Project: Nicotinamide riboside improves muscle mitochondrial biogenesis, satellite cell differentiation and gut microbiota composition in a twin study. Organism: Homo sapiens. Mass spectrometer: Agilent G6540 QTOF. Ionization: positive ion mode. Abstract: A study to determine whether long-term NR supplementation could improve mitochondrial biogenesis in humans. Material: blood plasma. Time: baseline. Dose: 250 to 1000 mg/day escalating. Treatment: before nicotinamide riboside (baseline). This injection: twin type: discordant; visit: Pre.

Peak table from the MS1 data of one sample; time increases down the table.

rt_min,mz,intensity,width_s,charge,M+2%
7.08,313.366,7.0e2,28,-,-
7.08,679.508,4.6e2,13,-,-
7.08,213.145,4.0e2,7,-,-
7.09,195.148,5.7e2,7,-,-
7.09,222.150,3.7e2,9,-,-
7.09,162.127,3.6e2,10,-,-
7.09,469.394,3.5e2,4,-,-
7.10,605.387,6.9e2,53,-,-
7.10,227.174,5.8e2,5,-,-
7.12,142.097,7.1e2,20,-,-
7.12,143.958,6.1e2,2,-,-
7.12,309.227,5.8e2,14,-,-
7.12,628.502,5.7e2,29,-,-
7.12,225.130,5.1e2,7,-,-
7.12,377.325,4.9e2,4,-,-
7.13,131.961,6.2e2,14,-,-
7.13,372.347,6.1e2,9,-,-
7.13,300.204,5.5e2,17,-,-
7.13,165.112,4.2e2,6,-,-
7.13,422.345,3.9e2,9,-,-
7.14,212.142,5.1e2,7,-,-
7.14,585.446,4.8e2,5,-,-
7.14,212.123,4.7e2,5,-,-
7.14,675.673,4.6e2,5,-,-
7.14,394.169,4.1e2,2,-,-
7.15,601.476,4.6e2,12,-,-
7.16,144.957,5.7e2,5,-,-
7.16,232.890,4.3e2,14,-,-
7.16,223.987,3.7e2,10,-,-
7.17,133.102,3.6e2,6,-,-
7.18,166.123,5.5e2,37,-,-
7.18,114.092,4.3e2,7,-,-
7.18,59.060,4.2e2,6,-,-
7.19,374.362,6.9e2,23,-,-
7.19,295.211,6.0e2,7,-,-
7.19,322.285,4.4e2,11,-,-
7.20,284.331,6.9e2,26,-,-
7.20,226.180,5.5e2,2,-,-
7.20,282.279,5.0e2,11,-,-
7.20,266.222,4.4e2,2,-,-
